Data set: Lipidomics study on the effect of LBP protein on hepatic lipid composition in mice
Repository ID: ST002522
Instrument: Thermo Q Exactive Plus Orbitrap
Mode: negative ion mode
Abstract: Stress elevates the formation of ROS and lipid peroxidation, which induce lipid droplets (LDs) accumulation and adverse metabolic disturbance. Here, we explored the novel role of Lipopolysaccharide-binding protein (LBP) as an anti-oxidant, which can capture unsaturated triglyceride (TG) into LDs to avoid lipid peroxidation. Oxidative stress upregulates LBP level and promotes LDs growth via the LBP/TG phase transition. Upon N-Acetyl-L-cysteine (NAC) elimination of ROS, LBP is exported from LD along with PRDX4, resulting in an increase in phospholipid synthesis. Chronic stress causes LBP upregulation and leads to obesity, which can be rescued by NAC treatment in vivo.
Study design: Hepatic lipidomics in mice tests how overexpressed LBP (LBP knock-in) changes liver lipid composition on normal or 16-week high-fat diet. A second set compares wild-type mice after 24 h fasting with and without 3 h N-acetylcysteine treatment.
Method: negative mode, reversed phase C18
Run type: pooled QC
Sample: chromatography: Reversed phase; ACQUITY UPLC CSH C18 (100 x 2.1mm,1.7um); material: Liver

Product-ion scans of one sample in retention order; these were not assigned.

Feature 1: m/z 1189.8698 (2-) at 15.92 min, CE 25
279.2328;100 | 281.2483;87 | 415.2252;34 | 280.2365;21 | 307.2634;20 | 282.2512;19 | 725.9922;18 | 725.4905;16 | 152.9948;14 | 417.2416;12 | 416.2296;9 | 738.4977;8 | 301.2346;8 | 739.0046;7 | 726.4966;6 | 281.2809;5 | 308.2679;4 | 418.2425;4

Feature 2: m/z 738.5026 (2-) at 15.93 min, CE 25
279.2328;100 | 307.2640;46 | 281.2483;44 | 415.2260;27 | 738.5037;17 | 280.2360;15 | 303.2334;14 | 152.9952;13 | 309.2797;11 | 416.2309;7 | 305.2478;6 | 417.2405;6 | 282.2515;6 | 308.2671;6 | 255.2332;5 | 443.2572;5 | 229.1982;2

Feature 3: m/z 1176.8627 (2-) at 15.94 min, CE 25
279.2328;100 | 281.2484;99 | 415.2249;30 | 725.9943;23 | 280.2360;23 | 282.2519;19 | 725.4941;16 | 152.9947;14 | 417.2401;11 | 416.2285;8 | 726.4972;8 | 1169.7250;5 | 255.2327;4 | 283.2610;4 | 1170.7379;4 | 593.3725;4 | 301.2268;4 | 753.5034;3

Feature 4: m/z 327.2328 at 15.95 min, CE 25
327.2297;100 | 283.2434;58 | 301.2134;21 | 75.0074;18 | 110.9476;18

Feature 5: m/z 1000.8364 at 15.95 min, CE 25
327.2331;100 | 255.2326;46 | 477.4664;41 | 80.9624;28

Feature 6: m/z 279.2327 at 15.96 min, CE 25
279.2330;100 | 264.8716;2

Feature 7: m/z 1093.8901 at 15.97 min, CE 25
1033.8657;100 | 777.6343;37 | 301.2363;32 | 255.2331;20 | 751.6066;19 | 737.9656;15 | 752.0464;14 | 89.9776;14

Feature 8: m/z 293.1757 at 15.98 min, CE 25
236.1050;100 | 221.1541;68 | 293.1770;56 | 193.1590;32 | 220.1461;17 | 249.1852;16 | 236.0774;3 | 236.1328;3 | 249.1576;3 | 192.1148;2

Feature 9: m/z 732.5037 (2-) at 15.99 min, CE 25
279.2341;100 | 301.2329;80 | 281.2479;55 | 295.2649;47 | 415.2262;39 | 352.0421;19 | 145.6868;19 | 430.7371;18 | 307.0571;16 | 321.7434;16 | 129.6906;15 | 280.2357;15 | 498.4131;15

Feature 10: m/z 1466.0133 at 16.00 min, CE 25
279.2333;100 | 301.2315;81 | 415.2265;62 | 152.9957;51 | 1466.0176;46 | 711.4952;40 | 697.4833;28 | 295.2632;22 | 1075.9530;21 | 500.3257;19 | 78.9580;18 | 169.2210;16 | 120.8384;15 | 77.0490;15

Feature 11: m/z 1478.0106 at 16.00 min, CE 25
279.2328;100 | 415.2254;44 | 152.9950;40 | 1478.0044;35 | 281.2490;22 | 723.4971;21 | 307.2641;20 | 78.9578;20 | 697.4789;18 | 433.2346;15 | 725.5156;8 | 280.2368;7 | 417.2422;6 | 443.2573;6 | 695.4677;6 | 305.2503;4 | 309.2800;4 | 416.2286;4

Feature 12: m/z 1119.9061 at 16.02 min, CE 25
1059.8838;100 | 301.2104;49 | 779.6459;47 | 279.2328;33 | 777.6245;18 | 281.2487;13 | 748.5416;12 | 1026.0071;10 | 231.9448;10 | 144.8996;9 | 357.7649;9 | 270.1494;9 | 197.2314;9 | 212.1700;9 | 139.0538;8

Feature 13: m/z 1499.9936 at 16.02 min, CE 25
279.2321;100 | 1499.9904;85 | 152.9942;39 | 415.2230;35 | 228.7559;25 | 281.2453;22 | 301.2235;22 | 719.9014;21 | 280.2381;21 | 442.8573;19 | 78.9578;18 | 209.9039;17 | 279.2021;17 | 307.2626;16

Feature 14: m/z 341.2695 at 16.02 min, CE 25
75.0075;100 | 297.2427;68 | 301.2304;40 | 239.0407;34 | 281.0875;34 | 283.2639;29 | 120.0202;18 | 153.0761;17 | 301.1971;16 | 337.9876;16 | 186.1599;16

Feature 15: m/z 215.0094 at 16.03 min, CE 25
215.0093;100 | 215.1271;1 | 214.9598;1 | 215.0480;1 | 215.0572;1

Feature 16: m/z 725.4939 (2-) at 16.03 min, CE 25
279.2328;100 | 281.2484;90 | 415.2253;25 | 280.2363;21 | 152.9950;18 | 282.2512;11 | 725.4951;9 | 417.2408;8 | 416.2304;6 | 1169.7333;3 | 283.2628;3 | 593.3734;3 | 301.2130;2 | 1170.7439;2 | 753.5104;2 | 307.2637;2

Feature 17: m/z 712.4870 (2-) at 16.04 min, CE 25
279.2329;100 | 281.2484;84 | 255.2325;37 | 415.2249;21 | 152.9951;20 | 253.2171;16 | 280.2368;15 | 391.2262;13 | 712.4805;10 | 282.2523;9 | 417.2417;8 | 229.7594;7 | 110.9493;6 | 93.6498;6 | 580.8699;6 | 236.3070;5 | 144.9153;5 | 245.3786;5

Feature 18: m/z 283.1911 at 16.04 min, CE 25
283.1940;100 | 239.2011;17 | 265.1814;15 | 221.1906;9 | 215.0102;8 | 159.0847;8

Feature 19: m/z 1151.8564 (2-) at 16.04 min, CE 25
281.2480;100 | 279.2325;94 | 301.2083;56 | 255.2332;24 | 152.9965;21 | 415.2235;20 | 282.2529;19 | 700.9895;16 | 280.2348;15 | 892.9572;14 | 110.9530;14 | 701.6243;13 | 890.1213;12 | 652.0386;12 | 123.4260;11

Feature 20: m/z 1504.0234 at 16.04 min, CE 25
279.2333;100 | 723.4950;44 | 307.2648;44 | 152.9955;41 | 1504.0150;34 | 415.2268;30 | 301.2339;25 | 78.9583;22 | 301.2024;19 | 102.3424;16 | 1242.8585;16 | 244.6921;15 | 798.5199;15 | 108.6216;15 | 1115.6986;15 | 150.6656;14 | 232.0021;14 | 346.5571;13

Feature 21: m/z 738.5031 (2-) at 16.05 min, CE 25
279.2327;100 | 281.2482;48 | 307.2639;41 | 415.2253;27 | 303.2326;26 | 738.5036;23 | 152.9951;18 | 280.2363;13 | 309.2789;10 | 255.2328;9 | 301.2286;8 | 308.2674;8 | 305.2499;6 | 282.2538;5 | 417.2423;4 | 125.0967;3 | 910.2245;3 | 452.2768;3

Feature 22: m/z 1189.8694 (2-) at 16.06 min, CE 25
279.2327;100 | 281.2483;83 | 415.2262;30 | 280.2364;26 | 152.9954;17 | 282.2523;17 | 725.9915;15 | 725.4924;12 | 417.2400;9 | 301.2349;9 | 307.2655;8 | 279.1984;6 | 726.4937;6 | 416.2291;6 | 255.2322;5 | 308.2703;4 | 1701.2800;4 | 87.6639;3

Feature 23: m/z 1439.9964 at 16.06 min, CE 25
279.2332;100 | 301.2225;96 | 78.9579;42 | 152.9955;42 | 415.2278;40 | 281.2478;37 | 168.0640;27 | 325.3342;25 | 403.2352;23 | 210.8795;23 | 626.0904;23 | 121.9439;22

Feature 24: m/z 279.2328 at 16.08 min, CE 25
279.2329;100 | 168.0604;2

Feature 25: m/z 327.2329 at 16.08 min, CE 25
327.2292;100 | 283.2434;78 | 301.2306;42 | 227.0277;15 | 143.1812;15

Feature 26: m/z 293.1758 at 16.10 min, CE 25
236.1050;100 | 221.1542;69 | 293.1774;57 | 193.1591;24 | 249.1852;15 | 220.1466;15 | 236.0772;3 | 236.1334;3 | 192.1154;3

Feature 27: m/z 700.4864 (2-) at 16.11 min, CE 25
255.2327;100 | 281.2490;98 | 279.2324;77 | 391.2260;47 | 152.9951;25 | 301.2306;25 | 282.2516;11 | 700.4811;11 | 256.2359;10 | 280.2360;10 | 417.2409;9 | 144.2791;8 | 172.1065;7 | 618.9866;7 | 235.5905;7 | 83.1215;7 | 138.3879;7 | 277.5713;7

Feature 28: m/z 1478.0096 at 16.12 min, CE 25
279.2328;100 | 415.2254;50 | 152.9949;42 | 1478.0072;42 | 78.9578;32 | 281.2487;28 | 723.5016;22 | 697.4821;22 | 301.2210;21 | 307.2647;17 | 433.2353;15 | 280.2362;12 | 695.4639;8 | 283.2632;7 | 309.2777;7 | 417.2377;5 | 96.9683;5 | 398.6872;4

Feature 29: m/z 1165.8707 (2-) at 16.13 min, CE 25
281.2484;100 | 279.2326;58 | 255.2328;35 | 282.2529;17 | 713.9953;16 | 713.4952;13 | 152.9951;13 | 417.2424;12 | 415.2267;12 | 301.2303;11 | 391.2259;10 | 280.2364;10 | 726.4998;7 | 307.2630;5 | 256.2361;4 | 126.2246;4 | 313.3692;4 | 714.5028;3

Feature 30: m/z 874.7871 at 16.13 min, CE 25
301.2239;100 | 281.2474;100 | 594.7324;30 | 348.2302;28 | 183.0084;26 | 205.1513;24

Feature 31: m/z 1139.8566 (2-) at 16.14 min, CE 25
255.2323;100 | 281.2485;97 | 279.2335;83 | 227.5688;60 | 700.9918;51 | 1121.3346;35 | 256.2365;32 | 391.2247;31 | 148.1036;29 | 1280.0872;29 | 1824.4940;28 | 168.0499;28 | 1748.2523;28 | 98.2716;27 | 412.3914;27 | 110.2024;22

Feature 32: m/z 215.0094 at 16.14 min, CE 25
215.0093;100 | 215.1279;1 | 215.0580;1 | 215.0485;1 | 214.9599;1

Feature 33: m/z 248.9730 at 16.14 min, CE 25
248.9729;100 | 112.9846;1

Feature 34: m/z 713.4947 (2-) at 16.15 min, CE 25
281.2484;100 | 279.2329;50 | 255.2328;42 | 391.2248;16 | 152.9946;14 | 415.2263;12 | 282.2519;12 | 417.2423;11 | 713.4937;9 | 280.2369;7 | 301.2212;5 | 256.2362;5 | 581.8734;4 | 1145.7343;4 | 279.2665;4 | 281.2123;3 | 253.2178;3 | 581.3730;3

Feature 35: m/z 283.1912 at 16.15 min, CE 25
283.1939;100 | 265.1802;26 | 239.2010;13 | 85.8830;9 | 256.9521;9 | 219.1759;9

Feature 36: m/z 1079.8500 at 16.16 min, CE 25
1079.8533;100 | 823.6075;84 | 255.2318;61 | 279.2331;38 | 403.3586;27 | 301.2036;22 | 110.9382;13 | 499.3699;12 | 485.8078;11 | 117.9916;11 | 334.1650;10 | 182.9566;10 | 226.7821;10

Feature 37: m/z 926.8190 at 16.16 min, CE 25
301.2319;100 | 279.2331;59 | 253.2170;56 | 255.2317;39 | 838.6856;27 | 408.4142;27 | 118.9418;26 | 280.9882;25 | 868.2695;25 | 720.3815;25 | 176.8361;24 | 556.4405;24

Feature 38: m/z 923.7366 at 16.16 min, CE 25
228.8046;100 | 107.0045;63 | 413.5089;62 | 91.0716;55

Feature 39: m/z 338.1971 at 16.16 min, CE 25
135.7784;100 | 144.8988;90 | 233.4286;90 | 111.2602;83 | 105.7255;77

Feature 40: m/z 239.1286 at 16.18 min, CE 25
223.0282;100 | 239.1281;28 | 195.1387;26 | 195.1016;11 | 151.1128;6

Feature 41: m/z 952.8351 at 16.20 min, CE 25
279.2323;100 | 598.2247;14 | 228.9706;12 | 340.3819;11 | 526.5706;11

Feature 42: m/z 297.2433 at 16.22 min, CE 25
297.2430;100 | 173.1485;4

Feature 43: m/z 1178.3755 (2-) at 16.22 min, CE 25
281.2483;100 | 279.2328;81 | 301.2287;31 | 280.2355;25 | 152.9949;22 | 307.2651;20 | 415.2244;20 | 255.2318;20 | 282.2520;15 | 726.5079;13 | 985.6578;10 | 202.4434;10 | 379.3329;10 | 243.2921;9 | 87.0804;8

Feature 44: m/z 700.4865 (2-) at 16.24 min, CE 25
255.2323;100 | 281.2492;78 | 279.2328;76 | 391.2259;39 | 301.2360;33 | 152.9948;14 | 87.6497;12 | 700.4828;11 | 417.2405;11 | 256.2366;10 | 104.8456;9 | 89.6618;9 | 343.1490;8

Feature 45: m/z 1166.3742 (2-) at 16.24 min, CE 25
281.2488;100 | 279.2326;96 | 415.2243;23 | 726.4995;21 | 282.2516;18 | 280.2354;17 | 307.2642;14 | 417.2430;13 | 301.2077;13 | 725.9917;13 | 255.2312;13 | 301.2444;12 | 152.9944;11 | 1820.7653;9 | 725.4947;8 | 168.0625;8 | 391.2291;7 | 1173.7821;7

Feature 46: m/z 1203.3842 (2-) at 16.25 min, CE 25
279.2336;100 | 110.9448;53 | 635.1474;48 | 1315.5188;44 | 684.3171;42 | 125.2185;39 | 250.5712;39 | 213.7010;37

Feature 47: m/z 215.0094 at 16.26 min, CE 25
215.0093;100 | 215.1281;1 | 215.0587;1 | 214.9610;1 | 214.9701;1

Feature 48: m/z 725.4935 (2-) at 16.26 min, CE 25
279.2328;100 | 281.2483;79 | 280.2364;26 | 415.2259;20 | 152.9949;16 | 282.2521;12 | 417.2401;10 | 725.4913;6 | 416.2284;5 | 283.2632;4 | 301.2291;4 | 1169.7397;3 | 1171.7574;2

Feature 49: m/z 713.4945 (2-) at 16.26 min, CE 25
281.2485;100 | 279.2331;51 | 255.2328;40 | 391.2256;16 | 152.9951;13 | 415.2247;13 | 301.2280;12 | 282.2507;11 | 713.4906;11 | 417.2403;9 | 280.2357;6 | 581.3705;5 | 1145.7365;4 | 283.2643;3 | 392.2277;3 | 416.2270;3 | 581.8737;3 | 856.7550;3

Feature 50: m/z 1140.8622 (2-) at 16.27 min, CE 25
281.2489;100 | 255.2340;70 | 279.2327;67 | 714.0040;18 | 280.2342;16 | 282.2520;14 | 231.2847;14 | 568.6555;13 | 535.9142;12 | 110.9351;11 | 114.9573;11

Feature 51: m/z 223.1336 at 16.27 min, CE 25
162.8927;100 | 190.8876;78 | 223.1336;56 | 161.8854;47 | 146.8976;37 | 179.1076;22 | 179.0705;17 | 181.1233;17 | 110.9366;10 | 110.9447;10

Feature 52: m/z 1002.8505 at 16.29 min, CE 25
327.2326;100 | 283.2419;29 | 229.1917;13 | 301.2237;8 | 155.8752;7 | 139.8510;5

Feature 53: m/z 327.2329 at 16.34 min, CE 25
327.2303;100 | 301.2199;57 | 283.2436;46 | 75.0077;20 | 229.1948;18 | 80.0948;14 | 77.9729;12 | 110.9524;11

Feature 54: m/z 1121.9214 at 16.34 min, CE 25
1061.8995;100 | 779.6429;35 | 281.2495;27 | 777.6265;21 | 168.0439;12 | 283.2632;11 | 363.6866;5 | 104.0620;4

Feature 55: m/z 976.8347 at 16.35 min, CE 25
327.2325;100 | 283.2432;35 | 110.9381;20 | 629.7119;18 | 150.0087;17 | 101.8688;17 | 456.9486;16 | 102.0709;16

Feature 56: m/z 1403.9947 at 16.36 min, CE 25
255.2326;100 | 673.4809;59 | 1403.9967;48 | 281.2481;48 | 391.2257;43 | 152.9947;32 | 78.9580;30 | 409.2360;17 | 417.2422;10 | 809.4780;8 | 729.5093;6 | 230.0551;5 | 1014.0627;4

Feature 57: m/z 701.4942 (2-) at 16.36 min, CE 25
281.2487;100 | 255.2326;68 | 391.2268;22 | 282.2523;12 | 152.9948;11 | 256.2375;8 | 417.2426;8 | 110.9402;5 | 229.4870;5 | 98.2702;5 | 279.2329;4 | 1195.8519;4 | 460.6339;4 | 209.9705;4 | 344.2411;4 | 78.9580;4 | 392.2305;4 | 637.6492;4

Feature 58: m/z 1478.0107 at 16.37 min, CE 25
279.2332;100 | 415.2245;52 | 1478.0011;52 | 152.9949;45 | 723.4946;39 | 281.2477;31 | 78.9577;27 | 697.4764;26 | 228.1462;22 | 307.2637;20 | 301.2319;17 | 433.2330;16 | 280.2353;15 | 725.4970;14 | 695.4708;13 | 704.5214;13 | 165.0040;12 | 1435.8229;12

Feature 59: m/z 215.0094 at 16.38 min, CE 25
215.0093;100 | 215.1274;1 | 215.0586;1 | 215.0484;1

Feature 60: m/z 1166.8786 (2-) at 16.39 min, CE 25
281.2481;100 | 255.2324;54 | 279.2324;31 | 391.2245;26 | 152.9951;17 | 701.4911;16 | 282.2513;14 | 417.2394;13 | 280.2350;11 | 307.2682;10 | 701.9974;10 | 1038.8579;9 | 256.2363;9 | 646.2678;8 | 398.3963;8 | 84.1638;8 | 500.4359;8 | 271.1590;8

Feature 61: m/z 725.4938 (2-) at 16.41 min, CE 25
279.2328;100 | 281.2483;82 | 415.2250;29 | 280.2367;23 | 152.9950;13 | 282.2521;13 | 417.2420;10 | 725.4956;7 | 416.2289;6 | 301.2365;5 | 1170.7302;3 | 253.2179;3 | 593.3739;3 | 719.3651;2 | 1235.2363;2 | 81.9203;2 | 301.2016;2

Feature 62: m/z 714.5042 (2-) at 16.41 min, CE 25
281.2483;100 | 255.2328;56 | 279.2334;56 | 714.5074;35 | 307.2645;30 | 391.2261;24 | 152.9949;15 | 301.2307;13 | 282.2525;13 | 256.2358;11 | 301.1967;6 | 114.7635;6 | 141.8082;6 | 283.2624;6 | 151.3761;5 | 125.2774;5

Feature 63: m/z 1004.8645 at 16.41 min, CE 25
329.2482;100 | 301.2244;64 | 327.2324;59 | 802.5598;55 | 228.7606;43 | 806.9376;40 | 293.2135;36 | 330.6851;34

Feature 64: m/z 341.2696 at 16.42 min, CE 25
75.0076;100 | 297.2435;56 | 283.2631;37 | 301.2442;34 | 281.0888;31 | 89.0236;29 | 301.2068;28 | 341.2714;27 | 239.0422;22 | 101.0236;22 | 179.0545;22 | 144.9028;21 | 296.8726;19 | 217.0896;18 | 108.9207;16

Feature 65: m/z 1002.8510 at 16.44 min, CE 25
327.2334;100 | 283.2430;35 | 234.7355;15 | 431.0942;14 | 390.1780;14 | 310.2661;14 | 303.1066;14 | 123.9720;13 | 533.4575;12

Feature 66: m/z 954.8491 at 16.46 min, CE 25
281.2480;100 | 301.2116;34 | 279.2320;23 | 168.0632;11 | 465.0023;11 | 316.1678;9

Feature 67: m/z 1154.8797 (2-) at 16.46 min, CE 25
281.2479;100 | 255.2327;61 | 701.9934;39 | 391.2269;31 | 301.2349;26 | 417.2420;16 | 87.6602;15 | 279.2318;14 | 421.3992;13 | 768.3388;12 | 1545.0120;12 | 347.5039;12 | 1187.7604;11 | 282.2516;11 | 818.5734;11 | 188.8907;10

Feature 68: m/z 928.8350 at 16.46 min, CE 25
255.2324;100 | 253.2173;46 | 281.2490;12 | 609.5844;5 | 130.9216;4 | 288.9117;4 | 360.8256;4

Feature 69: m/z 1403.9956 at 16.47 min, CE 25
255.2329;100 | 673.4816;56 | 1403.9933;53 | 391.2245;45 | 281.2482;42 | 152.9950;38 | 78.9578;20 | 409.2352;19 | 417.2397;9 | 809.4741;7 | 729.5051;6 | 110.9584;5 | 230.0613;5 | 435.2484;5 | 1099.5543;5 | 301.1979;4

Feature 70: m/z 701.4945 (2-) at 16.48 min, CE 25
281.2487;100 | 255.2325;67 | 391.2267;22 | 282.2523;14 | 301.2068;11 | 256.2342;10 | 152.9946;10 | 417.2402;10 | 1121.7625;7 | 951.7077;6 | 306.0592;5 | 234.7466;5 | 87.6665;5 | 75.7982;5 | 436.4254;5 | 107.2242;4

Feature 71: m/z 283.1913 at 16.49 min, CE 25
283.1941;100 | 265.1804;23 | 239.2029;11 | 239.1657;10

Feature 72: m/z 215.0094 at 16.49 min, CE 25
215.0093;100 | 215.1277;1 | 214.9597;1 | 215.0574;1 | 215.0484;1

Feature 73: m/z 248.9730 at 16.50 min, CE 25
248.9730;100 | 112.9846;2

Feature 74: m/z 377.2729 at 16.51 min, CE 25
301.2396;100 | 301.1981;69 | 108.5717;41 | 129.4783;40 | 272.4957;36 | 185.7325;34
